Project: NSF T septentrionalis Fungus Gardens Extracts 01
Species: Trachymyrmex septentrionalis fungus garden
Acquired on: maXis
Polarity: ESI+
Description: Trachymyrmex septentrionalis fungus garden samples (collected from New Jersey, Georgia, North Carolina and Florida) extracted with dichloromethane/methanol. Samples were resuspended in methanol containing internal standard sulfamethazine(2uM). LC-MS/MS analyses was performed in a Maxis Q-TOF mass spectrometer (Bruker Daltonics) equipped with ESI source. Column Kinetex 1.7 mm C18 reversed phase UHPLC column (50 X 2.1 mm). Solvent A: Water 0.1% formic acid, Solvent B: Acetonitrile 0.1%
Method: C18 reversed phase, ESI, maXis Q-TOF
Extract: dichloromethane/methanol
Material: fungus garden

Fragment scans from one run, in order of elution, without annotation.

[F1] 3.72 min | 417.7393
(221.1383,58.2) (222.0814,100.0) (229.9006,34.9) (252.9521,52.0) (264.9620,33.3) (268.1591,41.1) (274.1094,70.6) (291.0156,46.5) (292.9346,43.4) (304.1115,49.6) (305.0230,61.2) (305.1693,68.2) (309.1855,38.8) (312.9511,58.2) (317.0723,53.5) (320.8206,49.6) (328.9947,53.5) (353.0237,45.0) (360.2256,74.4) (373.2448,50.4) (393.8929,58.9) (414.2123,43.4)

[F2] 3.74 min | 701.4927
(185.0409,18.6) (203.9437,14.6) (248.1174,18.6) (314.2085,12.9) (340.9428,16.0) (416.4948,15.1) (419.1883,16.4) (428.1377,13.1) (428.9291,16.8) (436.0994,15.3) (490.7544,19.5) (502.8418,16.0) (536.2827,15.5) (546.8383,19.3) (578.2492,13.1) (582.3149,13.1) (584.0624,20.1) (608.9149,13.6) (634.2886,16.2) (650.7202,17.1) (661.1957,16.9) (701.4922,100.0)

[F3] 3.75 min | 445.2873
(177.0958,39.5) (177.1138,37.7) (195.1629,43.8) (199.0983,53.1) (221.1335,68.4) (222.1382,65.3) (238.1590,32.4) (240.1155,43.8) (262.1260,54.8) (292.0963,32.4) (306.1492,38.2) (317.1945,37.3) (327.2124,36.8) (337.2092,32.4) (343.0100,32.4) (403.7103,44.7) (425.2151,100.0) (425.7218,35.1) (435.2023,35.1) (436.2561,47.8)

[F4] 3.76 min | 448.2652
(177.1184,68.8) (197.0822,81.2) (197.0983,68.8) (217.0994,82.8) (239.1450,67.2) (240.1171,68.0) (262.1309,100.0) (264.9531,78.9) (294.1310,75.0) (299.8798,70.3) (315.1557,70.3) (339.1681,70.3) (341.2400,81.2) (344.9954,68.8) (345.0345,70.3) (391.1964,84.4) (394.0848,93.0) (415.1517,62.5) (426.2153,64.8) (435.2290,77.3) (436.2163,71.9) (437.2368,88.3)

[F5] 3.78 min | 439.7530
(178.1177,72.7) (195.0564,57.3) (199.0924,50.9) (269.1195,64.6) (301.0673,64.6) (302.0712,60.9) (302.2003,40.9) (305.0188,48.2) (310.9286,85.4) (327.2230,65.5) (337.2138,38.2) (345.1574,38.2) (365.9731,36.4) (376.9983,53.6) (379.7477,60.9) (389.0836,68.2) (409.9854,61.8) (420.2108,56.3) (421.0410,48.2) (430.8224,100.0) (430.9748,59.1) (434.5259,60.0)

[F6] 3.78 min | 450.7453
(211.1751,17.7) (241.1557,15.7) (243.1209,20.9) (268.9947,24.1) (276.9083,17.9) (283.0436,29.0) (287.9083,18.2) (297.9436,17.9) (305.1525,23.6) (315.1484,26.5) (346.7832,24.1) (347.8819,16.9) (351.1708,24.3) (354.9899,24.8) (358.2303,17.2) (389.1857,16.0) (411.1737,14.7) (446.1462,19.9) (447.7269,25.5) (448.2345,18.7) (449.1750,22.6) (450.7397,100.0)

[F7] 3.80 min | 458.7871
(177.1036,66.4) (178.1142,78.9) (205.1279,68.8) (212.1484,61.7) (220.1743,57.0) (221.1291,64.1) (239.1424,62.5) (256.9809,86.7) (257.0928,72.7) (260.9127,65.6) (284.1851,56.2) (305.1519,68.8) (308.8878,53.1) (330.9184,100.0) (340.0400,85.9) (368.8643,56.2) (376.3211,75.8) (378.1884,53.1) (381.8307,57.0) (425.7249,72.7) (441.1384,53.9) (443.2768,56.2)

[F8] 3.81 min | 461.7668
(177.1055,76.1) (202.9783,54.0) (231.1390,81.4) (241.1364,87.6) (259.1178,73.4) (261.1295,48.7) (263.1360,59.3) (279.0924,61.1) (289.1290,65.5) (332.9486,50.4) (339.2199,51.3) (368.9349,63.7) (371.0437,61.1) (372.7050,97.4) (390.9658,95.6) (393.2073,95.6) (396.9085,61.1) (398.8351,66.4) (418.2421,56.6) (419.2263,81.4) (435.2092,100.0) (444.2717,56.6)

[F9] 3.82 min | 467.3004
(177.1151,56.6) (221.1359,91.2) (236.0653,72.8) (262.1232,75.7) (303.1507,66.9) (305.1613,90.4) (321.0622,63.2) (330.9596,65.4) (331.1751,71.3) (346.9577,69.9) (349.1932,62.5) (372.8458,63.2) (376.8363,56.6) (391.1996,64.0) (419.2290,75.7) (435.2299,75.0) (439.0585,55.1) (447.1691,66.9) (447.2383,100.0) (447.7320,84.6) (452.3061,59.6) (464.2599,66.2)

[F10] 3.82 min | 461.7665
(226.0855,45.7) (257.1434,51.7) (258.8677,43.7) (258.8919,43.0) (274.1684,55.6) (287.1302,43.7) (289.0913,42.4) (293.0694,29.8) (312.1438,25.2) (316.0801,55.6) (342.9190,45.7) (349.0018,100.0) (349.1789,43.0) (352.9057,23.2) (355.9874,74.2) (374.9733,68.9) (377.0599,52.3) (391.1970,53.7) (404.8147,35.8) (419.2570,33.8) (435.0129,49.0)

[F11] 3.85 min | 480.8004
(199.0908,67.8) (238.0361,87.0) (272.8345,73.0) (293.9283,62.6) (299.0992,71.3) (301.9193,49.6) (302.8339,53.9) (318.8890,63.5) (320.9505,54.8) (321.1822,64.4) (348.1291,56.5) (351.0080,100.0) (359.1859,52.2) (372.2002,53.9) (376.1957,99.1) (383.6772,79.2) (387.3342,80.9) (391.1982,49.6) (401.7882,55.7) (438.2448,49.6) (479.1353,59.1) (479.2799,93.9)

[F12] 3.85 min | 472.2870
(221.1365,34.7) (223.1543,22.4) (226.8266,19.3) (231.0562,21.2) (241.1584,23.6) (270.0454,21.8) (293.0379,20.6) (305.1382,19.6) (346.2445,20.3) (355.2257,19.3) (373.0942,19.9) (388.0464,20.3) (394.2291,23.3) (395.1567,20.6) (409.3079,21.8) (423.1466,23.0) (430.8883,19.9) (438.9435,20.9) (469.2618,48.8) (469.3160,29.2) (469.7507,100.0) (470.7525,35.3)

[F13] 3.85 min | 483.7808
(186.9937,73.3) (196.1022,71.5) (265.1582,76.7) (287.1433,100.0) (288.1270,56.9) (294.9559,89.6) (296.9173,56.1) (296.9417,68.9) (307.9995,71.5) (331.1658,77.6) (339.2010,64.6) (363.9699,58.6) (375.0768,78.5) (375.1863,57.8) (392.9988,75.0) (397.9522,64.6) (412.4251,56.1) (435.2200,89.6) (458.2265,62.9) (463.2518,94.8) (465.3329,62.9) (481.2560,66.4)

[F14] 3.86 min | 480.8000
(177.1103,100.0) (182.1515,35.2) (199.0977,36.2) (222.1515,35.7) (236.1222,38.1) (239.1497,37.1) (257.0077,70.0) (269.1665,38.1) (275.1278,35.7) (287.1396,63.3) (293.0523,40.9) (339.2154,38.6) (355.2247,35.2) (377.2074,38.6) (389.8008,57.1) (390.0653,36.7) (391.1900,68.6) (407.2179,36.7) (424.1605,36.2) (435.2312,44.3) (441.2517,36.2) (479.2466,37.1)

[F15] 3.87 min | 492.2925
(233.0701,68.6) (243.1166,50.2) (256.9455,43.2) (277.1006,43.2) (284.1569,52.4) (287.1417,60.0) (312.1743,50.2) (323.9825,43.8) (347.1643,43.8) (360.8872,47.5) (369.1114,49.2) (391.1923,50.2) (398.7330,68.1) (402.0256,45.4) (403.3246,61.6) (469.2461,100.0) (479.2444,70.8) (481.2696,52.4)

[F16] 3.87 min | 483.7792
(196.0498,72.5) (233.1112,53.2) (250.1578,76.1) (251.0814,50.4) (265.1005,85.3) (275.0759,71.6) (282.9493,63.3) (291.1902,61.5) (309.1898,61.5) (315.1518,65.1) (326.0300,61.5) (331.9726,61.5) (338.2073,52.3) (355.9745,100.0) (369.1763,56.9) (376.8362,91.7) (391.1870,64.2) (408.1199,75.2) (419.2209,68.8) (435.2178,51.4) (439.2578,100.0) (466.2383,56.9)

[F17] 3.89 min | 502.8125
(166.0871,87.3) (196.0958,62.0) (224.1369,62.7) (260.9278,60.4) (283.1732,53.7) (288.1081,66.4) (294.9341,54.5) (305.1587,100.0) (314.9142,70.2) (327.2039,62.7) (339.2200,62.0) (356.0386,78.4) (363.1187,74.6) (364.2124,64.2) (366.9979,60.4) (371.2447,79.1) (378.0756,75.4) (420.8284,56.7) (423.0337,73.9) (456.9948,75.4) (479.2395,73.9) (480.2409,99.3)

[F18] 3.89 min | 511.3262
(177.1102,100.0) (196.0842,32.4) (219.1285,33.8) (221.1372,33.4) (260.1104,26.5) (290.8555,25.1) (321.0196,41.1) (329.1812,36.4) (331.1743,36.0) (337.1237,33.1) (346.9402,33.8) (349.1919,64.7) (350.1756,28.4) (353.0977,28.7) (392.9709,35.6) (395.4856,52.3) (415.0892,29.8) (427.2947,28.4) (438.2231,29.1) (471.2985,30.9) (474.8908,24.4) (479.2393,27.6)

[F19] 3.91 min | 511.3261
(177.1113,100.0) (210.0436,50.0) (211.0261,47.7) (218.0980,40.9) (240.1165,71.0) (243.1320,73.9) (261.9535,64.8) (262.1313,60.8) (307.0733,55.7) (309.1966,43.2) (312.9003,43.8) (315.1503,55.7) (331.1773,55.7) (349.1949,51.1) (359.9897,64.8) (369.0522,52.8) (375.9207,80.7) (377.9267,49.4) (398.2157,49.4) (436.2274,63.1) (448.2668,43.2) (491.7617,55.7)

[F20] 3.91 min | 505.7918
(188.1007,64.4) (199.1502,71.3) (204.1107,42.0) (224.1562,43.9) (252.8036,45.8) (314.0210,61.1) (327.2175,52.9) (331.0143,64.4) (339.9027,61.8) (347.1653,57.3) (360.1101,42.7) (360.9118,52.2) (365.9200,72.0) (371.2232,50.3) (375.1982,100.0) (378.9362,52.9) (378.9986,45.8) (427.9060,42.0) (436.2097,42.7) (449.2549,44.6) (479.2520,70.1) (481.0254,64.4)

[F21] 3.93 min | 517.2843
(201.0476,14.5) (241.0808,16.7) (287.0443,14.7) (294.0672,13.1) (302.0264,14.9) (307.1462,20.0) (309.9784,18.1) (325.0439,22.5) (327.0787,21.6) (328.0900,18.4) (342.1345,24.5) (353.0508,22.5) (378.9511,16.5) (383.1470,12.6) (415.8789,14.9) (452.1808,15.6) (474.0549,17.2) (497.3288,19.7) (513.7866,22.9) (514.7679,13.3) (515.2665,32.3) (517.2793,100.0)

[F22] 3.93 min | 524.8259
(166.0939,52.1) (175.0136,71.0) (177.1148,100.0) (221.1375,41.1) (231.9620,42.1) (237.1265,49.0) (254.8244,34.7) (319.0729,35.3) (347.3144,35.8) (348.9540,42.1) (359.6544,57.4) (364.7348,42.6) (371.2322,52.6) (385.2745,46.9) (401.0469,35.3) (401.1792,44.2) (405.6944,36.8) (412.8835,46.9) (423.0483,34.2) (425.8691,41.1) (431.2424,36.3) (472.9516,45.3)

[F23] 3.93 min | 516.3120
(211.0253,33.2) (221.1452,23.8) (231.1134,37.0) (233.0865,28.6) (240.1190,22.0) (245.9671,21.0) (283.1963,26.6) (292.8927,23.0) (298.9284,20.3) (312.0807,21.0) (342.9769,23.8) (369.0255,20.8) (375.1939,28.1) (406.9753,20.3) (421.4491,21.0) (455.6583,21.0) (479.2409,33.9) (491.2553,29.6) (498.8377,22.8) (503.2463,30.4) (513.2696,70.1) (513.7713,100.0)

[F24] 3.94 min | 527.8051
(199.0957,100.0) (202.1021,68.4) (219.0542,50.3) (221.1361,59.7) (222.1488,86.3) (229.0349,54.0) (235.9786,56.1) (240.1549,84.2) (243.1284,100.0) (271.0685,51.1) (275.2013,49.6) (283.0653,79.2) (285.0976,56.1) (341.6614,81.3) (341.9358,51.1) (358.1346,50.3) (385.0214,58.3) (386.1469,56.1) (463.2577,56.8) (471.9286,79.8) (477.7420,50.3) (479.2482,65.5)

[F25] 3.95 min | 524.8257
(221.1781,35.5) (234.0751,39.2) (235.1190,47.0) (282.1827,41.9) (283.1742,35.5) (309.1950,53.5) (310.1924,45.2) (316.9630,41.5) (331.1747,52.1) (339.2182,42.4) (341.1747,36.9) (342.9117,36.9) (349.0879,49.3) (352.0941,39.6) (360.9045,40.6) (384.9167,40.1) (408.1571,35.9) (436.9239,36.4) (458.1855,52.5) (464.1838,42.8) (497.1797,46.1) (523.3158,100.0)

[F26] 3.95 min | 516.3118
(173.1302,61.0) (177.0039,68.4) (177.1119,52.9) (203.1053,49.3) (219.1058,100.0) (300.0120,60.3) (342.8655,65.4) (349.2024,66.2) (353.4015,55.1) (359.8715,45.6) (375.2228,50.7) (383.1245,69.1) (398.9739,72.0) (404.9931,53.7) (451.9867,51.5) (452.8619,49.3) (462.1091,44.1) (464.9017,75.0) (472.2347,46.3) (477.9211,54.4) (502.0679,56.6) (513.2692,65.4)

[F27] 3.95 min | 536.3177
(179.1176,100.0) (181.0912,59.6) (193.0161,75.3) (199.0940,54.8) (221.1398,82.0) (224.1616,59.6) (259.1207,58.5) (276.9093,57.8) (318.0554,59.6) (327.2274,57.8) (351.2317,53.0) (416.4608,60.9) (422.9276,61.5) (434.4886,53.0) (435.2114,70.5) (469.2371,70.5) (507.2724,65.1) (513.3065,67.5)

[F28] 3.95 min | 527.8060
(166.0842,72.9) (212.9837,68.2) (219.1550,77.5) (243.1145,70.6) (272.9999,100.0) (275.1370,65.1) (297.1638,76.0) (305.1629,69.8) (312.9901,85.3) (332.1225,72.9) (332.1672,80.6) (343.0023,63.6) (345.8367,69.0) (355.0120,67.4) (359.1715,60.4) (363.0118,86.8) (414.1979,62.0) (415.1029,63.6) (419.2278,66.7) (437.2368,61.2) (481.2553,65.1) (527.7990,62.0)

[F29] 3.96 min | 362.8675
(189.0056,63.0) (190.8415,76.4) (208.0910,39.5) (209.9845,55.4) (211.0200,45.8) (218.1008,100.0) (225.0194,46.5) (240.1084,89.8) (263.1604,52.2) (272.0528,39.5) (277.0970,86.0) (280.9735,46.5) (289.0725,54.2) (294.0571,55.4) (309.2303,37.6) (313.2060,61.8) (328.1596,40.8) (338.9460,43.3) (343.1980,54.8) (344.1052,75.1) (347.1367,75.8) (359.2296,40.8)

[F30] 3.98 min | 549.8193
(177.1125,100.0) (215.0212,64.3) (221.1361,100.0) (287.1454,46.7) (309.1864,50.3) (315.9639,70.1) (323.0605,80.3) (345.0952,52.5) (374.7946,62.8) (391.1902,84.7) (408.8962,51.8) (414.9286,58.4) (417.1180,51.1) (419.2212,47.4) (427.8801,81.7) (435.2170,67.1) (451.2162,78.8) (455.0126,51.1) (472.7960,51.8) (479.9836,87.6) (523.2619,74.5) (525.7323,61.3)
